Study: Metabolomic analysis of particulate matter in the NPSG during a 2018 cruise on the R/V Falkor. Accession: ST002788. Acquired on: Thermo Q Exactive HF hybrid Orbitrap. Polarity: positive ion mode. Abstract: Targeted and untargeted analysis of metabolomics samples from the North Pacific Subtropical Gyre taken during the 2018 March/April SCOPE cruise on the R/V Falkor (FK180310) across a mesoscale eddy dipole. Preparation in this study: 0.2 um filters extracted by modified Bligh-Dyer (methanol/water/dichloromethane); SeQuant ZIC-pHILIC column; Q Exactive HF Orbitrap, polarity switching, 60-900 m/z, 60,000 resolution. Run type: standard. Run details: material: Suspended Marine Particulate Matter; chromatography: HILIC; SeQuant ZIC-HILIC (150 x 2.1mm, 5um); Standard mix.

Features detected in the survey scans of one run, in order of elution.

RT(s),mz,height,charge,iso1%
626,216.087,2.0e5,-,-
626,438.568,1.2e5,-,-
626,198.076,7.2e4,-,-
626,163.075,5.1e4,-,-
626,149.096,4.6e4,-,-
626,174.113,4.4e4,-,-
626,170.140,4.3e4,-,-
627,217.006,6.0e4,-,-
627,132.966,4.9e4,-,-
627,385.129,4.8e4,-,-
628,149.082,4.7e4,-,-
629,195.069,2.0e5,-,-
629,220.118,1.7e5,-,-
629,130.047,9.8e4,-,-
629,153.077,4.3e4,-,-
630,115.087,1.4e5,-,-
630,230.044,9.5e4,-,-
630,225.038,6.2e4,-,-
630,73.077,5.8e4,-,-
630,105.114,4.5e4,-,-
630,824.148,4.1e4,-,-
630,114.103,4.1e4,-,-
631,216.123,7.0e4,-,-
631,218.003,5.7e4,-,-
632,218.139,1.3e5,-,-
632,162.076,5.0e4,-,-
632,274.274,4.6e4,-,-
633,280.999,6.9e4,-,-
633,350.217,5.6e4,-,-
633,496.918,4.5e4,-,-
634,647.884,5.2e4,-,-
634,257.138,5.1e4,-,-
634,148.106,4.6e4,-,-
634,150.091,4.6e4,-,-
635,198.124,1.5e5,-,-
635,169.050,5.9e4,-,-
635,285.974,4.5e4,-,-
636,206.048,7.4e4,-,-
636,207.106,5.1e4,-,-
637,102.055,1.2e5,-,-
638,83.039,6.5e4,-,-
638,93.041,4.8e4,-,-
638,85.077,4.6e4,-,-
638,258.134,4.5e4,-,-
638,148.097,4.1e4,-,-
638,211.097,4.1e4,-,-
638,96.045,4.0e4,-,-
639,224.037,2.1e5,-,-
639,183.061,1.7e5,-,-
639,192.069,1.6e5,-,-
639,397.972,1.5e5,-,-
639,280.139,7.4e4,-,-
639,241.155,4.3e4,-,-
640,312.104,2.1e5,-,-
640,330.115,6.3e4,-,-
640,230.139,5.9e4,-,-
640,199.181,4.9e4,-,-
640,169.122,4.8e4,-,-
640,188.092,4.4e4,-,-
641,70.066,6.0e4,-,-
641,170.089,3.9e4,-,-
641,265.074,7.3e4,-,-
642,235.913,2.2e5,-,-
642,279.001,1.4e5,-,-
642,250.111,1.1e5,-,-
642,99.041,7.6e4,-,-
642,292.139,5.8e4,-,-
642,166.083,5.4e4,-,-
642,276.181,5.1e4,-,-
642,313.106,4.8e4,-,-
642,112.051,4.8e4,-,-
642,223.133,4.6e4,-,-
643,332.075,9.3e4,-,-
643,363.140,6.3e4,-,-
643,237.911,6.1e4,-,-
643,91.543,5.9e4,-,-
643,413.987,5.6e4,-,-
643,202.040,5.2e4,-,-
643,135.081,5.0e4,-,-
643,186.112,5.0e4,-,-
644,64.017,7.1e4,-,-
646,112.040,4.8e4,-,-
646,129.066,4.6e4,-,-
646,95.049,4.3e4,-,-
647,171.076,2.3e5,-,-
647,251.099,7.9e4,-,-
647,244.155,4.4e4,-,-
647,152.128,4.3e4,-,-
648,101.071,2.2e5,-,-
648,148.074,1.0e5,-,-
648,228.123,7.0e4,-,-
648,264.144,6.5e4,-,-
648,291.079,6.4e4,-,-
648,136.087,4.7e4,-,-
649,225.038,5.7e4,-,-
650,279.083,1.6e5,-,-
650,354.978,9.5e4,-,-
650,246.170,6.3e4,-,-
650,149.081,6.2e4,-,-
650,268.063,5.9e4,-,-
650,213.149,5.7e4,-,-
650,232.118,4.5e4,-,-
650,180.087,4.1e4,-,-
650,332.084,2.2e5,1,27
650,85.029,1.0e5,-,-
650,325.113,8.5e4,-,-
650,97.029,8.4e4,-,-
650,202.108,7.7e4,-,-
650,371.187,6.7e4,-,-
650,365.105,6.1e4,-,-
650,184.083,5.9e4,-,-
650,141.000,5.5e4,-,-
650,113.071,5.4e4,-,-
650,257.138,4.9e4,-,-
650,152.107,4.7e4,-,-
650,169.122,4.5e4,-,-
650,163.060,4.4e4,-,-
650,364.233,4.2e4,-,-
651,127.039,9.2e4,-,-
651,320.109,9.0e4,-,-
651,274.274,4.6e4,-,-
652,145.050,1.0e5,-,-
652,245.051,8.2e4,-,-
652,184.057,6.3e4,-,-
652,157.029,5.3e4,-,-
652,271.154,5.0e4,-,-
652,179.072,4.3e4,-,-
652,478.053,4.1e4,-,-
653,377.133,1.5e5,-,-
653,166.082,6.4e4,-,-
653,366.095,6.3e4,-,-
653,174.113,4.5e4,-,-
653,60.058,4.1e4,-,-
654,101.026,2.6e5,-,-
654,145.986,1.9e5,-,-
654,178.083,6.7e4,-,-
654,350.217,6.3e4,-,-
654,114.103,4.4e4,-,-
655,186.160,5.4e4,-,-
655,100.113,5.3e4,-,-
656,230.139,6.0e4,-,-
656,153.074,5.0e4,-,-
656,199.992,4.0e4,-,-
657,196.057,2.5e5,-,-
657,260.149,6.4e4,-,-
657,155.029,6.0e4,-,-
657,150.091,5.5e4,-,-
657,295.074,4.6e4,-,-
657,189.076,4.4e4,-,-
657,167.050,4.1e4,-,-
658,87.056,9.8e4,-,-
658,151.123,4.6e4,-,-
658,151.098,4.5e4,-,-
659,204.123,2.0e5,-,-
659,88.048,7.4e4,-,-
659,253.143,5.8e4,-,-
659,172.116,4.2e4,-,-
659,208.093,1.1e5,-,-
659,83.018,1.0e5,-,-
659,130.098,9.1e4,-,-
659,228.019,9.1e4,-,-
659,223.064,6.2e4,-,-
659,399.970,5.4e4,-,-
659,232.155,5.2e4,-,-
659,123.141,4.0e4,-,-
659,271.974,3.9e4,-,-
660,354.051,1.3e5,-,-
660,216.123,1.3e5,-,-
660,128.071,1.0e5,-,-
660,263.106,9.6e4,-,-
660,392.228,7.2e4,-,-
660,649.882,5.6e4,-,-
660,396.005,5.5e4,-,-
660,202.180,4.9e4,-,-
660,88.051,3.8e4,-,-
661,169.134,5.0e4,-,-
661,82.066,4.0e4,-,-
662,245.600,1.3e5,-,-
662,68.050,8.4e4,-,-
662,266.069,5.4e4,-,-
662,149.060,4.6e4,-,-
663,80.050,1.4e5,-,-
663,210.082,7.5e4,-,-
663,179.072,6.8e4,-,-
663,539.114,4.9e4,-,-
663,151.075,4.8e4,-,-
663,136.076,4.0e4,-,-
665,316.995,3.8e4,-,-
666,105.070,7.0e4,-,-
666,269.138,4.2e4,-,-
666,138.066,4.1e4,-,-
667,203.037,4.0e4,-,-
667,152.047,3.9e4,-,-
668,172.097,1.1e5,-,-
668,118.062,1.8e5,-,-
668,189.123,1.5e5,-,-
668,500.949,7.8e4,-,-
668,456.959,7.1e4,-,-
668,202.040,5.4e4,-,-
669,167.154,4.5e4,-,-
